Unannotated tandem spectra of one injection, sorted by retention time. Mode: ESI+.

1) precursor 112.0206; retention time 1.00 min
strong (>30%): 93.0208
medium (5-30%): 75.0443 81.0082 84.0150 85.0678 89.0149 99.0211 102.0252 103.0231 106.0215 108.0253
weak (<5%): 105.0881

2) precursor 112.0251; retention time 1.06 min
strong (>30%): 93.0206 99.0210 112.0274
medium (5-30%): 82.9791 84.0147 89.9554 90.0153

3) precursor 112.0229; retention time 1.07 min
strong (>30%): 84.0165 93.0213
medium (5-30%): 90.0152 99.0204 103.0198
weak (<5%): 75.0439 88.9505 97.0237 98.9465 101.9996

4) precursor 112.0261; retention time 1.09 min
strong (>30%): 84.0158 93.0214 112.0291
medium (5-30%): 83.8667 83.9983 90.0152 90.1024 94.0195 99.0218 102.0257
weak (<5%): 82.9806 88.0177

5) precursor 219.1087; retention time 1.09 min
strong (>30%): 121.0377 142.0371 167.0210 168.0250 174.0300 197.0094 217.1007 219.1111
medium (5-30%): 191.9836 217.1802

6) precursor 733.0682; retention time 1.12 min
strong (>30%): 622.0285 644.0055
medium (5-30%): 74.9763 150.0149 167.0248 243.9134 250.0827 331.9520 377.0184 438.9889 522.0024 540.0018 547.8317 564.3751 602.0253 641.5042 644.9744 645.0234

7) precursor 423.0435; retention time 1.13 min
strong (>30%): 149.0129 167.0200 377.0216
medium (5-30%): 130.9991 184.9646 223.0457 243.9365 248.9903 267.9422 307.0007 311.9579 325.9162 328.9808 335.9565 348.9998 349.1853 355.9373 375.2123

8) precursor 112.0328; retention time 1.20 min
strong (>30%): 93.0201
medium (5-30%): 75.0087 82.9791 84.0155 85.0096 88.0076 90.0174 98.0132 99.0235 106.0166 107.0130

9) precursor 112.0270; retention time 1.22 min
strong (>30%): 93.0207 112.0287
medium (5-30%): 84.0155 97.0234 99.0218 106.0299
weak (<5%): 75.0109 75.0453 100.9933 103.0200

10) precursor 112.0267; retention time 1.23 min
strong (>30%): 93.0200 99.0197 112.0293
medium (5-30%): 81.0115 84.0164 88.9520 94.0229 97.0216 100.9466
weak (<5%): 82.9786 103.0221 106.0155

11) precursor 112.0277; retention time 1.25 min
strong (>30%): 93.0204 99.0203 112.0266
medium (5-30%): 75.0107 84.0149 88.0154 97.0258 102.0278 103.0227 108.0250
weak (<5%): 86.9753

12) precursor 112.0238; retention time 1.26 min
strong (>30%): 93.0203 99.0208
medium (5-30%): 74.9747 75.0103 84.0150 90.0167 97.0175 102.0264 103.0269
weak (<5%): 81.0086 82.9828 106.0257

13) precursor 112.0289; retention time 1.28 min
strong (>30%): 93.0201 112.0280
medium (5-30%): 75.0104 83.9880 84.0152 90.0140 97.0273 99.0234 102.0243 103.0256 106.0277 108.0275
weak (<5%): 82.9799 85.0661 86.9763 99.0869

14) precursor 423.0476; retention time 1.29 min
strong (>30%): 98.9776 130.9999 167.0221 269.9433 311.9461 358.0137 376.3392 376.7630 377.0247 393.9680
medium (5-30%): 168.0014 210.9164 336.1758 340.8727 349.1857 378.0276 386.0228 397.0317

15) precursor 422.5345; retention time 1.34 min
strong (>30%): 121.0318 149.0123 228.9710 248.9166 376.4091 377.0219
medium (5-30%): 85.0888 167.0238 210.9202 225.0178 265.9443 303.1801 319.6959 331.1810 352.9363 367.0070 376.3585 389.2301

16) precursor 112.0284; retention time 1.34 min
strong (>30%): 90.0157 93.0206 99.0220 112.0296
medium (5-30%): 75.0138 79.9968 81.0088 82.9842 84.0160 86.9770 91.0181 102.0263 103.0221 106.0278 107.0106

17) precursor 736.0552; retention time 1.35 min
strong (>30%): 644.0161
medium (5-30%): 115.0356 223.0507 254.9309 265.9469 326.8046 331.9623 339.2248 367.3750 377.0207 380.8768 491.8692 570.3390 607.3459 622.0309 623.0331 645.0093 733.0690

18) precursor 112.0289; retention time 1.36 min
strong (>30%): 84.0148 93.0215 112.0296
medium (5-30%): 90.0058 99.0200 103.0220 106.0253
weak (<5%): 90.9481 97.0057 97.0247

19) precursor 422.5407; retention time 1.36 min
strong (>30%): 131.0025 149.0131 167.0219 308.3662 318.9969 377.0107
medium (5-30%): 98.9788 134.9932 167.9387 247.9190 279.8872 365.9958 378.4249 386.0278 393.9756 397.0331 397.9736 413.9800

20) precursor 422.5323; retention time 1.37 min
strong (>30%): 86.9770 130.9991 147.8964 149.0090 232.9280 243.9720 280.0806 290.9374 291.9373 331.9918 338.0024 377.0205 385.9779 386.0227
medium (5-30%): 98.9767 346.0330 387.1162 393.9740

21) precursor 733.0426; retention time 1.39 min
strong (>30%): 377.0173 644.0104
medium (5-30%): 113.9935 115.0368 130.9998 167.0192 245.9390 373.9664 385.9993 412.3803 414.9677 471.1530 622.0265 635.0244 639.3125 644.9954 651.7729 662.7610

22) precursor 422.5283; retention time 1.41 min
strong (>30%): 131.0001 149.0142 377.0204
medium (5-30%): 143.9999 167.0183 185.0318 204.9733 252.9232 289.9324 290.9218 358.0055 376.4210 376.4622 376.7487 384.1610 386.0123 397.0259 405.9752

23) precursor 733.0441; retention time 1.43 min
strong (>30%): 377.0195 622.0273 644.0181
medium (5-30%): 115.0368 131.0025 132.0053 149.0170 185.0014 223.0461 313.9366 313.9646 352.2202 376.4460 386.0230 501.9985 528.9200 640.9996 645.0027

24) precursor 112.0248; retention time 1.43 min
strong (>30%): 93.0195 99.0221 112.0285
medium (5-30%): 75.0420 84.0154 97.0101 98.0043 100.9923 103.0239

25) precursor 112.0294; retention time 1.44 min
strong (>30%): 93.0209 99.0189 112.0287
medium (5-30%): 75.0093 84.0141 90.0166 92.9652 94.0235 97.0203 102.0275 103.0018 103.0248
weak (<5%): 75.0450 98.9738 106.0141

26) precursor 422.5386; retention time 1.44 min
strong (>30%): 112.9961 131.0029 137.0163 149.0113 208.9064 245.9330 296.8727 334.9632 377.0118 386.9995 395.1587
medium (5-30%): 100.9927 209.9470 274.9855 306.0581 331.9037 366.3771 413.9936

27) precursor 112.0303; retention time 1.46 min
strong (>30%): 93.0205 99.0197 112.0287
medium (5-30%): 84.0155 90.0182 102.0227
weak (<5%): 75.0458 88.0230 90.1047 100.0219

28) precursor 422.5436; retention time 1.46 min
strong (>30%): 131.0005 149.0132 186.9623 377.0195
medium (5-30%): 126.0919 147.9521 148.9897 164.9987 167.0162 216.2446 242.0399 246.1181 298.7368 328.9548 328.9999 376.7359 384.1438 386.0359

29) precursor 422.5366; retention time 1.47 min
strong (>30%): 131.0050 149.0113 377.0150 386.0207
medium (5-30%): 112.9888 127.9911 223.0558 229.9182 245.9342 292.9171 299.8765 309.9505 317.6639 350.9652 376.7579 378.9932 399.0177 414.9705

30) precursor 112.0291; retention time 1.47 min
strong (>30%): 84.0148 93.0214 99.0201 112.0291
medium (5-30%): 82.9809 89.9965 94.0221 102.0268

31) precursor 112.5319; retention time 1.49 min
strong (>30%): 93.0205 99.0204
medium (5-30%): 75.0125 84.0072 90.0148 102.0261
weak (<5%): 110.0154

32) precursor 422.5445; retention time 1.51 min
strong (>30%): 131.0032 149.0039 167.0220 185.9482 292.9435 309.9520 377.0127 397.0356
medium (5-30%): 98.9757 227.9255 263.9286 289.9371 328.0238 362.0946 378.7348 380.2003 384.3020 415.9672

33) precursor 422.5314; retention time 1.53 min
strong (>30%): 82.9817 131.0027 149.0103 167.0219 223.0484 342.0403 377.0115
medium (5-30%): 134.9945 167.9365 247.9306 276.9807 287.9405 315.1045 331.1479 367.0094 376.4522 377.1019 394.9789

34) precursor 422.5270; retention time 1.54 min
strong (>30%): 130.9974 149.0121 167.0216 377.0150
medium (5-30%): 100.9943 206.9659 208.9245 214.9305 236.0002 277.9643 290.9880 325.0930 352.9404 375.9851 376.9729 387.9877 397.9662 399.9540

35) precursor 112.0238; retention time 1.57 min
strong (>30%): 93.0197 99.0217
medium (5-30%): 75.0095 81.0107 84.0194 99.0049 103.0231 106.0293
weak (<5%): 90.0144 93.1016 94.0203

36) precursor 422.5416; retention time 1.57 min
strong (>30%): 131.0034 149.0113 167.0224 376.7282 377.0174
medium (5-30%): 151.0122 180.9947 190.9717 197.1310 245.9306 253.0556 311.0369 331.9489 377.2900 380.4705 386.0161 397.0388 406.0423

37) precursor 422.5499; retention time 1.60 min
strong (>30%): 149.0118 373.9584 377.0280 386.0201
medium (5-30%): 130.9839 131.0000 133.0698 150.0218 182.9700 217.0214 223.0510 223.1333 245.9354 247.9248 250.9171 274.9256 311.2130 335.8406

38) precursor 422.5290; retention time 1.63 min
strong (>30%): 131.0049 149.0098 377.0248
medium (5-30%): 100.9890 145.9651 207.9623 247.9331 250.9420 289.9433 306.8549 308.7158 310.9915 331.1767 353.9905 364.0183 380.2994 386.0090 420.1751

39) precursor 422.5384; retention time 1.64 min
strong (>30%): 131.0019 149.0134 167.0234 377.0182
medium (5-30%): 82.9822 100.9916 112.9948 168.0018 185.0367 246.9861 247.9351 250.0119 257.8468 293.9168 349.2310 371.9644 385.4391 386.0239

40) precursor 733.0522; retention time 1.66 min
strong (>30%): 622.0342 644.0149
medium (5-30%): 167.0244 223.0390 258.9249 280.9730 326.9784 360.6753 376.7255 377.0125 386.0123 452.1310 512.8859 512.9866 612.9328 641.0027 706.5965 713.0103

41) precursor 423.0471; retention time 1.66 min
strong (>30%): 128.9498 131.0010 149.0117 245.9366 274.9525 331.9576 376.4482 377.0139 386.0219
medium (5-30%): 112.9897 167.0279 185.7831 225.9392 227.9218 246.9905 313.9101 376.8875 378.1767

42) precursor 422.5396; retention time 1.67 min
strong (>30%): 131.0024 149.0116 377.0165 386.0169
medium (5-30%): 146.9836 163.0601 167.0208 185.0287 213.0122 224.9426 232.9164 283.0026 290.8917 318.9263 324.9362 329.0943 376.4474 413.9715

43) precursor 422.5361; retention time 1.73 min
strong (>30%): 131.0023 149.0084 331.9559 377.0181 386.0212
medium (5-30%): 167.0244 194.0935 199.9772 241.9037 241.9390 246.9307 254.9283 329.9596 365.1317 376.7100 376.9719 398.9192 420.1367

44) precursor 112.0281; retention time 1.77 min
strong (>30%): 93.0207 99.0206 112.0279
medium (5-30%): 75.0094 90.0142
weak (<5%): 83.9233 83.9646 84.0184 98.9757 103.0219 106.0273

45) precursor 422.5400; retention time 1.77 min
strong (>30%): 149.0107 166.0074 167.0209 245.9391 377.0158
medium (5-30%): 116.9845 130.9982 176.0056 212.9177 221.0000 233.9801 237.9210 241.9474 246.9280 271.1717 331.9546 378.0226 398.3673

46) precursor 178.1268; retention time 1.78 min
strong (>30%): 178.1244
medium (5-30%): 112.0222 119.0521 131.0010 149.0117 150.1108 155.0320 159.0021 167.0208 175.0346
weak (<5%): 112.9928

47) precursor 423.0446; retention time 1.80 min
strong (>30%): 130.9999 149.0119 377.0107
medium (5-30%): 134.9931 169.0176 215.0045 238.0288 247.8983 260.1749 268.9223 275.9305 290.9339 307.9969 312.0168 323.9814 336.2012 365.0832 386.0073

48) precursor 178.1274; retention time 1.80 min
strong (>30%): 119.0504 149.0120
medium (5-30%): 91.0510 112.9895 131.0841 131.9793 136.9331 150.0121 167.0247

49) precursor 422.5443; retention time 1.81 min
strong (>30%): 131.0003 149.0118 289.9426 377.0162 386.0257 397.0253
medium (5-30%): 145.0582 184.1035 225.9238 241.2044 246.9145 247.9344 248.9188 290.8873 328.7507 347.0545 356.9580 376.8796

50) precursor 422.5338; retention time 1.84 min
strong (>30%): 131.0034 149.0109 167.0189 213.1453 243.9398 371.9770 376.7549 377.0197
medium (5-30%): 86.9737 179.0210 186.1286 232.9276 247.9424 268.9517 271.9343 349.9727 393.9723 402.7847

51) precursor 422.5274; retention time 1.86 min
strong (>30%): 131.0004 149.0142 167.0238 377.0185
medium (5-30%): 98.9738 121.0636 212.9137 227.9335 229.9206 246.9771 250.9807 272.9200 290.0265 376.4608 376.6574 377.2114 377.2333 386.0226

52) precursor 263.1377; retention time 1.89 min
strong (>30%): 261.1316
medium (5-30%): 86.0495 153.0076 181.0525 203.0513 208.9940 216.0802 251.1263 261.0903
weak (<5%): 171.1046

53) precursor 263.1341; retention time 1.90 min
strong (>30%): 261.1317 263.1361
medium (5-30%): 112.0288 142.0163 200.0730 221.9437 223.0446 261.0975
weak (<5%): 127.0347 165.1672 187.9877 205.0472 217.0759

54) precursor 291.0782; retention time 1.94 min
strong (>30%): 289.0909
medium (5-30%): 89.0614 142.9466 163.9774 174.9796 177.1652 198.0013 216.9070 226.0233 244.0036 248.0345 251.0809
weak (<5%): 115.0360 129.0635 151.1017 205.0142 240.9923 289.1790

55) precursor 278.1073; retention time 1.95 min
strong (>30%): 276.1145
medium (5-30%): 83.0861 103.0400 132.0622 139.0527 148.9903 151.1341 173.1085 178.9233 179.0018 203.9351 214.9219 219.0924 247.0072 251.0748 252.0777 266.9516 275.1148

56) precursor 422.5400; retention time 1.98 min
strong (>30%): 131.0000 149.0103 167.0238
medium (5-30%): 204.1006 223.0558 245.9350 247.9295 248.9553 277.1145 318.0114 325.1213 336.9308 353.9528 377.0146 378.4359 380.1932 396.9728 413.9814

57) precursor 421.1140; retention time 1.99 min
strong (>30%): 82.9812 131.0028 149.0116 290.1892 355.9500 377.0176 421.1146
medium (5-30%): 165.9427 184.9720 223.0532 244.0241 247.9276 331.9630 336.9284 345.9286 354.9676 379.8913 419.2342

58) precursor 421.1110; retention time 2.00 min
strong (>30%): 149.0130 377.0220 421.1116
medium (5-30%): 130.9985 134.9952 154.9636 193.0814 199.0733 209.9425 210.0545 246.9045 257.0490 265.9366 287.9457 294.0323 305.9619 328.9806 352.9415

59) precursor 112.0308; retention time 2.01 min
strong (>30%): 84.0165 93.0202 99.0219 112.0269
medium (5-30%): 75.0096 83.9841 84.0794 90.0151 102.9042 106.0294 107.0161

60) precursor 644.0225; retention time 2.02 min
strong (>30%): 140.0677 209.1319 280.9147 356.3951 367.8753 370.0130 374.8985 408.9084 414.0099 430.8924 431.0503 482.1855 487.0361 514.0287 544.0945 555.0220 579.5666 609.0059

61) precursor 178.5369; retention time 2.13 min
strong (>30%): 112.0280 119.0436 121.0339 147.9978 149.0451 159.0092 162.0527 167.0152

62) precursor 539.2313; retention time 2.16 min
strong (>30%): 539.2294
medium (5-30%): 109.0309 127.0862 155.0681 157.1086 159.1170 179.0505 191.0830 206.9256 278.0945 300.9731 303.0060 361.1553 392.0476 453.2220 481.0008 501.8224 536.1995

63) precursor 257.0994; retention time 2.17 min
strong (>30%): 257.0997
medium (5-30%): 103.0782 175.1469 196.0271 196.0878 202.9958
weak (<5%): 84.9602 104.9458 114.1258 130.9988 149.0119 164.0435 166.9823 184.9891 189.0273 237.1142

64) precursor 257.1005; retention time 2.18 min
strong (>30%): 257.0988
medium (5-30%): 86.0943 129.0998 131.0009 166.9830 223.0471 239.1482
weak (<5%): 112.9913 134.0605 150.0143 167.0223 184.9924 198.1142 219.0169 235.9206 238.1047 239.0464

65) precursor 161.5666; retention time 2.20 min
strong (>30%): 126.0428 139.0532 148.0572
medium (5-30%): 100.9923 113.0331 124.9910 134.9855 135.0513 139.9808 147.8606 155.9713 158.0882

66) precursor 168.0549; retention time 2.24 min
strong (>30%): 168.0554
medium (5-30%): 120.9427 124.0968 126.0401 134.0206 135.0495 139.0547 143.9986 147.9704 148.0556 149.0131 156.0487 163.0275 166.0979

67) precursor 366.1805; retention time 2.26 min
strong (>30%): 347.1699 366.1837
medium (5-30%): 105.0394 107.0872 151.0743 156.0711 162.1342 171.1385 181.0381 190.0229 208.9924 261.1194 277.0826 284.0899 285.0859 323.1538 348.1757 349.1765

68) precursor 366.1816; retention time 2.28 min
strong (>30%): 347.1678
medium (5-30%): 98.0124 138.0650 149.0129 169.0576 193.0777 223.1501 224.0619 224.1589 237.0626 238.0417 254.9101 265.0579 317.1096 321.1227 336.1878 348.1814
weak (<5%): 313.1991

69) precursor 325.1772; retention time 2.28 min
strong (>30%): 325.1781
medium (5-30%): 87.0406 148.0735 155.9731 158.1245 171.0108 189.1055 193.0424 225.1234 239.0497 248.1297 268.0934 279.9889 290.0225 301.1665 304.9466 323.1486 323.2133

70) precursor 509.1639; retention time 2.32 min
strong (>30%): 509.1661
medium (5-30%): 91.0529 121.0602 151.0304 186.1207 257.0311 260.9964 331.8465 344.9438 376.7191 397.3719 415.1911 448.2056 463.2414 490.2573 492.1913 506.1942 507.1724

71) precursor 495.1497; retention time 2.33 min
strong (>30%): 495.1490
medium (5-30%): 143.0348 209.0500 235.1052 257.9789 294.8872 343.9434 354.1105 364.0397 375.2013 435.1389 440.0770 493.1614
weak (<5%): 192.9791 283.1945 325.1311 412.0712 428.0602

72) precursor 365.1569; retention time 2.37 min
strong (>30%): 363.1634 365.1562
weak (<5%): 305.1587 306.1655 319.1357

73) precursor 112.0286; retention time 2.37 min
strong (>30%): 93.0209 99.0213 112.0291
medium (5-30%): 75.0099 81.0079 82.9793 84.0147 96.0158 98.0077 102.0257
weak (<5%): 88.9500 98.9757 106.0257

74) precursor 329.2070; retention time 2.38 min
strong (>30%): 89.0599 133.0856 177.1127 327.2017
medium (5-30%): 90.0634 134.0909 221.1394 239.1485 283.1743
weak (<5%): 87.0451 107.0709 135.0897 178.1152 195.1219 309.1916 327.1396 329.2072

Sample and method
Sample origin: Homo sapiens
Mass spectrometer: maXis
Study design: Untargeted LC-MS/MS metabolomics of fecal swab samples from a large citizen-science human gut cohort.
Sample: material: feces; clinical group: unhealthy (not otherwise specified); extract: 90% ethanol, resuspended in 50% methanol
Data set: AmericanGut3K dataset
Accession: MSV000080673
